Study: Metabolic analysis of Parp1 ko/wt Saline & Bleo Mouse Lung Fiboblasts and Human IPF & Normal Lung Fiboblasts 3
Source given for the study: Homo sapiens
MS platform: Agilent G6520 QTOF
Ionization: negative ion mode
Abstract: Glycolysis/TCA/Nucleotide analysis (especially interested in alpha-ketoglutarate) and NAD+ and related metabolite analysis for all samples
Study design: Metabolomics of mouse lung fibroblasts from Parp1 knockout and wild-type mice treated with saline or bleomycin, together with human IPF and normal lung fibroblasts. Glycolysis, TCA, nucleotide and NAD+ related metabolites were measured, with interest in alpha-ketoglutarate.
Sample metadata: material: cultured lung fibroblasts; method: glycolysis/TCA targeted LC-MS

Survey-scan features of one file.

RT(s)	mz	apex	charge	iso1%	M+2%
126	449.346	1.7e3	1	48	-
126	475.360	1.7e3	-	-	-
126	829.573	1.5e3	-	-	-
126	679.523	1.2e3	-	-	-
126	367.214	1.1e3	-	-	-
126	713.572	1.0e3	-	-	-
126	240.162	1.0e3	-	-	-
126	654.546	9.5e2	1	50	-
126	855.601	9.4e2	-	-	-
126	681.561	9.3e2	-	-	-
126	595.514	7.7e2	-	-	-
126	571.469	7.0e2	-	-	-
126	602.339	6.3e2	-	-	-
126	544.341	6.1e2	-	-	-
127	566.379	1.6e3	1	42	-
127	625.508	1.1e3	1	49	46
127	822.574	8.9e2	-	-	-
127	689.539	8.8e2	-	-	-
127	582.507	6.8e2	-	-	-
128	241.057	1.4e3	-	-	-
128	675.515	1.1e3	-	-	-
128	558.325	1.0e3	-	-	-
128	814.542	9.3e2	-	-	-
128	285.102	8.4e2	-	-	-
128	346.253	7.7e2	-	-	-
128	477.375	7.5e2	-	-	-
128	485.278	7.4e2	-	-	-
128	727.547	7.3e2	-	-	-
128	390.297	7.2e2	-	-	-
128	700.553	6.8e2	-	-	-
128	377.272	6.2e2	-	-	-
128	723.512	5.8e2	-	-	-
128	436.278	5.7e2	-	-	-
129	706.632	1.7e3	1	57	33
129	680.572	1.6e3	-	-	-
129	817.561	1.4e3	-	-	-
129	425.304	9.7e2	-	-	-
129	516.319	8.5e2	-	-	-
129	651.516	7.5e2	-	-	-
129	712.554	5.8e2	-	-	-
130	580.357	1.4e3	-	-	-
130	1031.015	1.4e3	-	-	-
130	846.611	1.4e3	-	-	-
130	240.159	1.3e3	-	-	-
130	701.536	1.3e3	-	-	-
130	1176.234	1.0e3	-	-	-
130	551.522	1.0e3	-	-	-
130	391.255	8.4e2	-	-	-
130	275.133	6.6e2	-	-	-
130	982.398	5.7e2	-	-	-
131	699.549	1.8e3	-	-	-
131	764.551	1.6e3	-	-	-
131	589.494	1.5e3	1	43	-
131	465.320	1.3e3	-	-	-
131	315.077	1.3e3	-	-	-
131	594.507	1.3e3	-	-	-
131	876.606	9.9e2	-	-	-
131	612.545	9.5e2	-	-	-
131	818.302	9.2e2	-	-	-
131	788.546	8.8e2	-	-	-
131	453.293	7.9e2	-	-	-
131	688.549	7.9e2	-	-	-
131	186.974	7.1e2	-	-	-
131	445.366	7.0e2	-	-	-
131	760.576	7.0e2	-	-	-
131	831.592	7.0e2	-	-	-
131	305.244	6.2e2	-	-	-
132	285.098	7.8e2	-	-	-
132	346.245	7.3e2	-	-	-
133	149.010	1.7e3	-	-	-
133	435.274	1.5e3	-	-	-
133	166.041	1.3e3	-	-	-
133	681.568	1.0e3	-	-	-
133	707.630	9.4e2	-	-	-
133	848.584	8.2e2	-	-	-
133	541.361	7.8e2	-	-	-
133	702.539	7.5e2	-	-	-
133	725.531	6.7e2	1	64	-
133	644.593	5.9e2	-	-	-
133	740.519	5.7e2	-	-	-
134	297.046	1.8e3	-	-	-
134	387.274	1.6e3	-	-	-
134	838.568	1.6e3	1	62	-
134	845.600	1.1e3	-	-	-
134	299.013	1.0e3	-	-	-
134	393.273	9.2e2	-	-	-
134	279.232	9.0e2	-	-	-
134	390.291	8.3e2	-	-	-
134	403.335	7.9e2	-	-	-
134	388.818	7.8e2	-	-	-
134	880.632	7.2e2	-	-	-
134	178.084	7.2e2	-	-	-
134	557.318	6.6e2	-	-	-
134	675.506	6.5e2	-	-	-
134	689.548	6.0e2	-	-	-
135	824.575	1.8e3	-	-	-
135	91.022	1.6e3	-	-	-
135	684.586	1.3e3	-	-	-
135	312.289	1.2e3	-	-	-
135	878.620	1.1e3	-	-	-
135	864.578	1.1e3	1	66	-
135	336.326	1.0e3	-	-	-
135	402.324	9.5e2	-	-	-
135	848.598	7.6e2	-	-	-
135	171.101	7.1e2	-	-	-
135	309.221	7.1e2	-	-	-
135	528.287	7.0e2	-	-	-
135	558.462	6.6e2	-	-	-
135	832.597	6.3e2	-	-	-
136	683.584	1.1e3	-	-	-
136	375.297	8.0e2	-	-	-
136	211.092	7.6e2	-	-	-
136	847.622	7.6e2	-	-	-
136	300.181	6.9e2	-	-	-
136	451.322	6.4e2	-	-	-
136	60.017	6.1e2	-	-	-
136	174.991	5.8e2	-	-	-
136	679.528	5.8e2	-	-	-
137	315.289	1.4e3	-	-	-
137	223.180	9.6e2	-	-	-
137	342.306	8.6e2	-	-	-
137	600.515	7.9e2	-	-	-
137	752.536	7.6e2	-	-	-
137	377.276	6.7e2	-	-	-
137	418.320	6.7e2	-	-	-
137	765.549	6.2e2	-	-	-
137	187.099	6.0e2	-	-	-
137	186.972	5.8e2	-	-	-
138	769.527	6.9e2	-	-	-
139	116.072	6.2e2	-	-	-
139	651.509	6.0e2	-	-	-
140	422.138	7.8e2	-	-	-
141	223.176	8.6e2	-	-	-
141	71.014	8.3e2	-	-	-
141	845.601	7.5e2	-	-	-
141	386.817	6.7e2	-	-	-
141	226.174	6.6e2	-	-	-
141	390.301	6.3e2	-	-	-
141	115.039	5.8e2	-	-	-
142	704.595	1.2e3	-	-	-
142	685.559	8.9e2	-	-	-
142	675.517	7.0e2	-	-	-
142	1046.011	5.9e2	-	-	-
143	284.269	1.1e3	-	-	-
143	130.086	8.6e2	-	-	-
143	476.067	8.1e2	-	-	-
143	218.029	6.8e2	-	-	-
143	654.549	6.2e2	-	-	-
143	343.319	5.8e2	-	-	-
144	225.024	1.2e3	-	-	-
144	127.052	8.4e2	-	-	-
144	112.050	6.0e2	-	-	-
144	821.587	6.0e2	-	-	-
145	219.175	1.2e3	-	-	-
145	225.027	1.2e3	-	-	-
145	304.234	8.4e2	-	-	-
145	646.609	7.2e2	-	-	-
145	779.590	7.2e2	-	-	-
145	279.227	5.8e2	-	-	-
145	445.376	5.8e2	-	-	-
145	651.519	5.8e2	-	-	-
145	253.091	5.8e2	-	-	-
146	289.109	1.1e3	-	-	-
146	171.100	8.1e2	-	-	-
146	116.070	6.5e2	-	-	-
147	343.170	1.3e3	-	-	-
147	704.582	8.5e2	-	-	-
147	221.154	7.5e2	-	-	-
148	357.931	8.2e2	-	-	-
148	296.080	6.2e2	-	-	-
149	241.218	1.2e3	-	-	-
149	305.023	9.4e2	-	-	-
150	127.050	1.1e3	-	-	-
150	121.129	5.9e2	-	-	-
151	125.039	9.2e2	-	-	-
151	183.003	8.2e2	-	-	-
151	701.525	7.0e2	-	-	-
152	227.202	1.1e3	-	-	-
152	166.043	9.7e2	-	-	-
153	417.317	8.1e2	-	-	-
153	165.978	8.1e2	-	-	-
153	131.032	6.7e2	-	-	-
154	317.102	6.5e2	-	-	-
154	201.040	6.3e2	-	-	-
154	242.081	6.3e2	-	-	-
154	391.255	6.0e2	-	-	-
155	423.140	1.6e3	-	-	-
155	807.985	1.4e3	-	-	-
155	796.022	1.4e3	-	-	-
155	680.568	1.2e3	1	50	-
155	305.247	1.1e3	-	-	-
155	343.166	1.1e3	-	-	-
155	439.285	8.8e2	-	-	-
155	129.090	8.5e2	-	-	-
155	840.005	6.6e2	-	-	-
155	174.990	6.6e2	-	-	-
155	302.065	6.4e2	-	-	-
155	582.950	6.4e2	-	-	-
156	218.034	1.6e3	-	-	-
156	449.172	1.6e3	-	-	-
